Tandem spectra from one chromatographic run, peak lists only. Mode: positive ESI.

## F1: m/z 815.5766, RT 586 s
m/z;Abund
815.577;999
447.301;10
505.345;9
679.471;8
621.427;7
117.093;7
186.127;7
563.384;7
389.257;7
737.515;6
175.135;6

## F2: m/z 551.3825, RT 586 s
m/z;Abund
551.382;999
549.878;26
240.922;21
447.300;19
549.501;19
389.260;16
549.717;12
548.523;12
216.929;12

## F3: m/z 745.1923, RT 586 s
m/z;Abund
725.846;999
725.511;962
745.197;833
726.183;575
726.517;290
726.852;126
725.252;69
725.761;62
743.512;54
742.506;50
742.899;48
725.012;42

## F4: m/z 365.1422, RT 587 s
m/z;Abund
90.978;999
365.142;869
158.966;410
226.953;169
184.892;151
161.022;85
105.036;77
129.996;67
300.888;53

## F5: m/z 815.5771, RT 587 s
m/z;Abund
815.578;999
505.345;9
621.430;9
447.301;9
563.387;8
117.092;7
737.514;6
679.472;6
175.136;6
389.258;6
186.127;6

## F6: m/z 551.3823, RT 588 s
m/z;Abund
551.381;999
505.343;15
549.881;12
389.256;10
549.515;9
549.377;8
158.968;7
548.536;7
240.929;5
447.290;5

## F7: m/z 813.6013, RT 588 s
m/z;Abund
447.300;999
505.345;964
117.093;908
563.386;864
621.432;798
389.257;752
737.514;740
175.136;701
679.470;686
157.107;476
795.560;456
186.127;453
233.179;386
157.124;377

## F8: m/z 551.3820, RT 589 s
m/z;Abund
551.382;999
505.343;11
389.261;10
447.294;10
409.276;8
549.378;7
117.092;6
226.956;5
158.967;5
331.220;5
548.522;5
175.134;5

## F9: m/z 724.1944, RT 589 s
m/z;Abund
438.296;999
447.299;818
496.337;745
409.277;707
467.321;579
389.259;577
679.473;577
621.430;569
525.363;567
380.252;524
554.377;524
505.341;461
496.842;424
563.387;399

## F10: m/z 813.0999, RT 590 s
m/z;Abund
563.386;999
447.301;941
679.470;819
389.258;786
621.429;768
505.344;718
117.093;624
186.127;605
737.516;604
175.136;588
795.557;490
157.105;457
233.179;354
215.149;333

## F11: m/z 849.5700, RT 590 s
m/z;Abund
815.578;999
816.079;919
816.582;557
817.083;185
817.585;57

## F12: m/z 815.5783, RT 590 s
m/z;Abund
815.578;999
447.301;8
621.429;7
679.472;7
505.343;6
389.257;6
563.387;6
737.515;5
175.135;5
157.107;5

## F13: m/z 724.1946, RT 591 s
m/z;Abund
467.319;999
389.259;512
621.432;511
447.301;510
505.341;494
438.298;492
525.365;447
496.339;427
720.831;396
679.475;393
438.800;346
703.489;340
554.387;338
409.275;334

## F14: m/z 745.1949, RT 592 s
m/z;Abund
745.194;999
725.848;416
725.515;382
726.181;212
726.513;106
725.244;34
726.844;31
743.301;30
743.103;30
743.505;30
725.756;28
725.002;28
525.359;26
409.273;25

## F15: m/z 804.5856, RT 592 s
m/z;Abund
801.058;999
802.904;902
801.559;700
800.555;327
802.059;281
447.301;197
389.257;170
563.386;164
117.092;150
505.341;140
175.135;123
621.427;119
679.471;117
737.518;89

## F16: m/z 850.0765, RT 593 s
m/z;Abund
815.578;999
816.080;834
816.581;410
817.083;181
817.585;52

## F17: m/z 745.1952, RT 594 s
m/z;Abund
745.193;999
725.510;281
725.845;260
726.183;155
726.511;80
725.004;23
725.244;22
467.317;22
726.848;22
389.262;19
226.955;18
409.274;18
743.102;17
525.362;17

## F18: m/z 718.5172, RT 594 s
m/z;Abund
438.296;999
496.341;995
409.276;979
714.995;968
703.235;954
467.318;857
226.957;575
389.257;551
380.255;537
554.385;512
117.092;482
447.301;477
703.490;458
714.748;447

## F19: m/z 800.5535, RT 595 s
m/z;Abund
800.552;999
783.790;40
226.956;39
447.302;38
505.344;34
745.196;32
563.383;30
745.539;29
798.306;28
679.471;27
389.255;27
784.036;27
798.553;25
117.093;25

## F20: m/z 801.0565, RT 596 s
m/z;Abund
801.055;999
783.802;40
447.302;38
798.555;37
784.045;35
745.192;34
226.954;32
799.539;31
331.220;31
389.259;29
798.804;26
745.529;26
505.342;26
117.092;25

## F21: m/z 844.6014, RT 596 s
m/z;Abund
844.599;999
815.578;127
816.082;75
842.586;64
841.934;58
842.269;42
841.601;38
842.334;38
842.833;36
816.582;30
842.083;25
831.574;19
831.320;17
843.095;15

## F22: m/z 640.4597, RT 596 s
m/z;Abund
640.459;999
637.448;83
637.203;65
638.754;57
226.954;57
637.707;57
637.554;56
90.976;49
390.855;48
636.949;47
638.550;46
430.853;37
638.109;36
158.968;29

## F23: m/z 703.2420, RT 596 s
m/z;Abund
226.954;999
703.236;844
158.966;300
362.932;147
365.142;94
90.978;79
678.463;57
227.958;57
700.941;56
699.476;55
687.469;52
701.398;49
687.059;48
701.221;44

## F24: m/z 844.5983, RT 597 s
m/z;Abund
844.599;999
841.934;30
842.588;27
815.581;25
842.336;23
842.832;22
841.599;16
816.080;16
843.076;15
842.276;14
621.430;12
505.344;12
447.303;11
842.073;11

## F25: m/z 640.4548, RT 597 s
m/z;Abund
640.457;999
637.431;105
638.101;71
226.956;64
390.858;63
637.548;60
636.952;59
637.200;57
638.562;53
637.375;43
216.929;42
322.868;40
456.842;38

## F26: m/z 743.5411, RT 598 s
m/z;Abund
725.512;999
725.844;942
726.183;576
740.265;429
740.012;388
740.513;384
739.766;260
725.253;248
226.957;224
438.296;210
741.503;202
380.253;201
496.335;185
725.002;184

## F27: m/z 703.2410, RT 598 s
m/z;Abund
226.954;999
703.238;729
158.966;220
362.935;125
701.217;72
699.739;67
687.067;65
701.470;61
687.467;52
699.965;51
365.142;51
700.461;49
628.423;44

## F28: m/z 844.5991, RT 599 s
m/z;Abund
844.599;999
842.592;12
841.934;11
842.333;11
563.385;9
621.428;9
679.474;8
447.301;8
842.271;8
117.092;8
737.515;7
389.261;7
842.084;7
505.340;7

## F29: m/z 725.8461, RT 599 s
m/z;Abund
725.847;999
467.317;18
389.261;17
409.282;15
496.343;14
409.776;13
525.365;12
679.467;12
438.795;11
351.229;11
380.252;10
621.430;10
438.299;9
554.386;9

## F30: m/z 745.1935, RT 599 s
m/z;Abund
745.194;999
725.508;76
725.846;67
726.181;44
438.294;19
726.512;18
409.272;16
467.319;15
496.339;15
447.301;13
737.518;13
467.821;13
525.361;12
389.256;12

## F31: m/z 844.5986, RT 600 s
m/z;Abund
844.599;999
505.345;9
621.429;8
563.386;8
447.301;8
389.258;7
737.513;7
841.936;6
842.587;6
679.473;6
117.092;6
186.128;6
842.266;5
842.335;5

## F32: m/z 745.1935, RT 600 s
m/z;Abund
745.194;999
725.510;58
725.844;52
726.182;30
467.316;20
438.294;18
409.277;16
380.250;15
726.515;15
737.516;14
496.336;14
505.342;13
447.298;12
679.471;11

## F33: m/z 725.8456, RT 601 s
m/z;Abund
725.845;999
409.278;16
496.338;16
525.365;15
467.313;13
554.388;13
438.297;11
467.820;11
714.242;11
679.464;11
186.124;10
226.955;10
723.484;10
389.259;9

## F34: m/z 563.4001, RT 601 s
m/z;Abund
226.956;999
158.967;532
90.977;336
389.256;280
117.092;176
447.302;170
409.278;130
561.388;125
467.313;117
380.249;115
371.250;110
331.214;109
409.778;102
505.341;101

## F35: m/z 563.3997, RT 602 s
m/z;Abund
226.956;999
158.967;629
389.256;339
447.301;315
90.977;253
438.295;212
380.251;203
505.341;170
561.403;170
467.317;169
313.207;168
409.276;161
331.215;153
409.779;150

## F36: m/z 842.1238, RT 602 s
m/z;Abund
563.385;999
679.472;951
505.344;890
621.426;875
447.300;734
389.257;654
117.092;646
795.558;595
737.517;591
226.955;587
157.107;497
175.135;493
186.127;480
331.216;356

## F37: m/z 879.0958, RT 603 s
m/z;Abund
844.599;999
845.100;817
845.601;411
846.104;190
846.604;52

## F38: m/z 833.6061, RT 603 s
m/z;Abund
830.077;999
830.581;615
831.076;454
831.575;379
447.303;310
829.572;285
389.258;268
505.343;239
831.824;238
831.322;235
679.472;223
737.515;207
621.429;201
117.093;180

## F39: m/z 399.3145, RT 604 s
m/z;Abund
399.315;999
129.989;110
90.977;27
397.304;25

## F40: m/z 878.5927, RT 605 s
m/z;Abund
844.599;999
845.100;935
845.602;559
846.104;211
846.608;62

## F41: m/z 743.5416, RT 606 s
m/z;Abund
740.017;999
740.263;788
725.501;719
467.319;555
740.510;515
725.845;499
438.296;471
525.363;419
496.341;412
409.275;388
737.518;371
467.819;359
447.300;347
739.763;346

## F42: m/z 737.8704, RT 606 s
m/z;Abund
438.298;999
409.275;780
467.317;746
525.361;654
496.341;598
735.179;501
380.252;485
735.503;457
736.255;421
389.260;420
226.956;402
467.822;391
117.092;352
157.106;348

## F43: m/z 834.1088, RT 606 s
m/z;Abund
830.578;999
831.076;632
830.074;537
831.574;518
831.325;267
831.824;212
563.385;201
505.342;199
447.301;188
679.467;182
389.258;161
226.955;155
621.432;146
117.094;142

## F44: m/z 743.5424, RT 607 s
m/z;Abund
740.012;999
740.265;806
740.512;654
438.295;641
725.508;578
409.273;525
496.341;498
737.515;490
467.316;429
739.772;400
380.252;399
725.844;342
447.296;315
679.470;312

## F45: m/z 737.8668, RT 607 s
m/z;Abund
438.296;999
496.338;839
467.315;700
525.360;663
409.276;619
380.252;549
736.259;532
447.300;499
554.383;480
735.173;443
735.510;441
226.956;423
496.845;388
583.405;373

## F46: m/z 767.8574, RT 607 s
m/z;Abund
745.193;999
744.857;938
745.527;700
745.863;431
746.197;159
226.955;145
746.532;79
750.768;73
751.022;56
362.933;49
764.541;44
750.520;44

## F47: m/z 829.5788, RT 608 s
m/z;Abund
829.575;999
809.559;116
226.956;76
809.305;74
803.567;74
803.235;72
809.807;69
803.903;48
175.135;47
389.255;46
679.467;44
802.907;41
809.059;39
621.426;35

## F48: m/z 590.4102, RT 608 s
m/z;Abund
590.412;999
570.736;121
571.059;113
587.560;101
588.569;64
571.396;58
252.881;58
216.925;31
226.955;30

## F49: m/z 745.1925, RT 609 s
m/z;Abund
745.193;999
467.317;16
438.297;16
496.342;14
409.273;12
467.821;11
725.508;11
737.516;10
554.380;9
679.471;9
525.356;9
447.297;9
725.842;9
389.257;9

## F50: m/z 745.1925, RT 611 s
m/z;Abund
745.193;999
496.338;16
409.274;15
525.359;14
438.297;13
467.317;13
380.253;10
737.518;9
554.379;9
447.300;9
621.428;8
679.472;8
583.406;7
438.795;7

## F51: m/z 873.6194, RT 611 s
m/z;Abund
873.619;999
871.590;98
593.286;54
592.280;21
533.263;20
594.287;18
621.426;10
117.092;10
226.956;10
505.343;9
795.556;9
844.603;9
563.386;9
447.301;7

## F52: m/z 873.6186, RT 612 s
m/z;Abund
873.619;999
871.592;56
593.286;35
592.276;17
594.286;13
533.268;11
563.385;10
447.301;10
621.429;9
679.467;8
505.346;8
737.521;7
389.254;7
186.127;6

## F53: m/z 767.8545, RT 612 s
m/z;Abund
745.194;999
744.858;960
745.528;668
745.862;360
746.197;153
226.955;105
746.530;58
750.768;52

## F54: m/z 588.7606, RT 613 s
m/z;Abund
447.299;999
563.385;952
505.349;873
389.253;777
380.252;635
117.092;465
438.293;460
409.273;456
467.315;402
175.136;395
467.818;373
313.209;364
585.587;343

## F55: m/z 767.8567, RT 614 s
m/z;Abund
745.192;999
744.859;914
745.526;702
745.861;390
746.197;161
226.954;98
746.529;80
750.773;53
764.538;42

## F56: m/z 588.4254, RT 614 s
m/z;Abund
447.300;999
389.260;739
505.344;664
563.388;567
380.255;327
467.316;304
448.304;290
438.298;287
313.205;285
409.271;276
564.386;260
331.210;211
255.162;205
525.356;201

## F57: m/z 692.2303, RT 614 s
m/z;Abund
692.233;999
226.956;519
216.925;237
90.978;94
158.970;91
548.351;57
294.947;54
668.132;53
688.474;53
690.642;53
688.968;52
218.922;45
690.249;45
590.066;43

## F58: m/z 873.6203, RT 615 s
m/z;Abund
873.619;999
871.590;18
593.286;12
621.429;9
563.384;9
447.302;8
505.342;8
679.472;7
186.125;7
389.256;6
175.135;6
117.093;6
737.515;6
795.557;5

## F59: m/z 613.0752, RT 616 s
m/z;Abund
590.410;999
590.075;982
590.748;546
591.078;260
591.414;86
610.564;72
609.758;62
226.954;49
158.966;44

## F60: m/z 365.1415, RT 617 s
m/z;Abund
365.143;999
90.977;746
158.967;688
226.954;235
243.108;56
363.217;50

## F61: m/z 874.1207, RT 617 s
m/z;Abund
874.121;999
872.604;23
871.589;14
679.474;8
563.385;8
505.343;8
621.429;7
593.287;7
447.300;7
737.515;7

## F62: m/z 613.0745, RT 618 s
m/z;Abund
590.076;999
590.411;958
590.746;597
591.080;225
609.762;138
610.090;104
610.566;77
591.414;57
307.319;42

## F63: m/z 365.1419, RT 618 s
m/z;Abund
365.142;999
90.978;971
158.966;689
226.956;263
243.102;81
161.020;48

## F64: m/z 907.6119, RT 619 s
m/z;Abund
873.619;999
874.120;894
874.623;583
875.125;242
875.620;75
226.954;64
430.921;43
903.640;42

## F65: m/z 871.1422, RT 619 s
m/z;Abund
505.343;999
447.298;862
621.423;861
563.390;814
737.517;794
117.093;751
679.474;703
389.259;631
593.283;611
795.552;585
157.105;574
186.125;512
226.956;461
680.471;451

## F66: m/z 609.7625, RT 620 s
m/z;Abund
609.759;999
590.075;560
590.410;482
590.745;280
591.082;82
608.168;49
607.539;48
226.956;32
337.107;31
590.355;31
158.963;29

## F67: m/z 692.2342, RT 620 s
m/z;Abund
692.230;999
226.953;276
216.925;215
158.965;107
352.905;86
690.269;82
265.968;80
218.921;67
688.721;55
689.240;55
463.366;53
688.985;49
284.918;48
294.942;46

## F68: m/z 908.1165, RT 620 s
m/z;Abund
873.618;999
874.121;940
874.623;448
875.125;189
226.954;117
875.621;69
362.932;48
430.918;42

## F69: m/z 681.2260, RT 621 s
m/z;Abund
365.141;999
681.225;855
337.110;500
679.470;265
678.462;194
366.145;193
678.264;134
338.115;111
678.665;107
678.861;104
216.927;97
677.714;78
158.967;73
679.627;63

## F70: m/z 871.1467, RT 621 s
m/z;Abund
226.955;999
795.552;813
593.288;790
447.296;771
563.388;738
679.475;703
505.348;701
621.427;674
867.850;648
737.515;615
157.125;553
175.138;500
868.102;498
117.093;437

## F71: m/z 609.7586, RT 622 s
m/z;Abund
609.758;999
590.076;61
590.408;43
608.174;20
607.922;20
590.750;20
158.964;15
226.955;9
505.342;9
563.390;9
607.533;9
90.978;8
607.399;7
389.252;7

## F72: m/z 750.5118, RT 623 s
m/z;Abund
750.517;999
746.863;935
746.534;584
747.202;366
746.197;179
747.253;155
725.847;152
747.511;110
226.956;103
726.514;102
747.006;101
158.967;95
216.926;95
739.507;95

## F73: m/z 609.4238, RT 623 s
m/z;Abund
609.423;999
590.411;17
590.075;14
129.988;11
590.746;9
447.299;8
563.391;7
389.257;7
607.919;7
158.967;6
265.966;6

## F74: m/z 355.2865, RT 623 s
m/z;Abund
355.287;999
90.977;163
158.964;79
216.927;63
80.948;59
353.266;45

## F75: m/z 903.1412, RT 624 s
m/z;Abund
903.141;999
874.118;72
873.618;65
901.634;52
900.636;48
226.953;39
900.975;38
900.307;32
874.614;22
901.299;19
362.929;17
899.977;14
621.431;14
679.474;13

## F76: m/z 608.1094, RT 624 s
m/z;Abund
265.965;999
447.299;937
389.257;809
226.952;755
129.989;696
158.967;650
438.289;522
197.976;515
563.376;450
590.075;447
90.978;444
505.341;441
337.113;411
605.437;411

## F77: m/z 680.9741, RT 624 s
m/z;Abund
365.142;999
680.977;929
337.109;449
226.955;186
679.470;162
678.467;157
366.146;126
338.114;110
678.670;110
666.477;108
678.858;107
666.720;92
216.925;89
677.723;77

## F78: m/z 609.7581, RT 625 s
m/z;Abund
609.758;999
447.302;9
389.258;7
563.382;6

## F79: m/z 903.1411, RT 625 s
m/z;Abund
903.141;999
901.634;53
900.637;25
900.969;21
226.955;20
900.309;18
901.299;17
873.620;16
874.118;15
563.384;14
505.341;12
621.424;12
362.935;11
679.470;10

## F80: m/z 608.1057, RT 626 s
m/z;Abund
265.967;999
447.299;856
505.345;702
563.381;628
389.253;594
467.311;570
438.294;540
226.954;498
158.964;468
496.339;442
409.276;440
117.093;422
129.989;389
371.240;387

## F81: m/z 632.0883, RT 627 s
m/z;Abund
609.758;999
609.424;940
610.092;618
226.955;398
610.430;273
158.967;167
90.977;74
610.760;69

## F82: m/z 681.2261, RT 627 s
m/z;Abund
681.224;999
365.141;843
337.110;370
366.145;175
679.473;161
678.460;146
216.926;121
226.955;108
338.111;103
678.653;90
678.870;68
90.977;61
678.262;57
666.467;54

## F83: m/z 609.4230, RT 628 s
m/z;Abund
609.423;999
447.300;7
563.385;6
389.259;6
505.344;6

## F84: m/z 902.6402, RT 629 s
m/z;Abund
902.641;999
900.637;10
186.128;10
505.341;10
563.386;10
900.973;9
621.431;9
737.515;9
900.305;8
447.299;7
226.955;7
679.471;7
795.559;6
157.122;5

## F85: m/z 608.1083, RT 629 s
m/z;Abund
447.301;999
505.344;896
563.384;847
389.256;754
409.275;571
438.294;568
467.318;554
265.967;390
438.799;366
313.201;361
331.214;350
117.093;346
496.336;328
467.816;320

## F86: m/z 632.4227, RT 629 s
m/z;Abund
609.757;999
609.423;894
610.092;599
610.428;290
226.955;289
158.966;104
610.760;87

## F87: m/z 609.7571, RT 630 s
m/z;Abund
609.757;999
447.298;8
389.258;7

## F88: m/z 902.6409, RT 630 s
m/z;Abund
902.640;999
563.384;11
621.424;10
900.635;10
900.303;8
226.953;8
737.516;8
900.970;7
447.301;7
679.471;7
505.340;7
186.127;7
389.256;7
175.136;6

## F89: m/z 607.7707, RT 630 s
m/z;Abund
447.300;999
389.258;887
505.344;787
563.386;690
409.273;530
467.315;420
226.954;396
331.214;376
438.296;369
380.251;363
438.797;358
175.136;314
117.092;303
371.247;283

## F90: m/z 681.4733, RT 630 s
m/z;Abund
681.475;999
365.140;907
337.109;485
366.146;238
226.956;179
216.924;165
678.663;130
338.119;121
679.463;102
678.464;95
678.863;94
609.756;75
678.261;70
679.618;66

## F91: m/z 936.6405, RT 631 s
m/z;Abund
903.141;999
902.639;957
903.642;637
904.146;264
904.645;80

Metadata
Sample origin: Homo sapiens
Instrument: impact
Preparation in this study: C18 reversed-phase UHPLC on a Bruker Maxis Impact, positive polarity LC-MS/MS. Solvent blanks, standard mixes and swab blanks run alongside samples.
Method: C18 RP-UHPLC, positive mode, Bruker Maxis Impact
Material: Urine
Study: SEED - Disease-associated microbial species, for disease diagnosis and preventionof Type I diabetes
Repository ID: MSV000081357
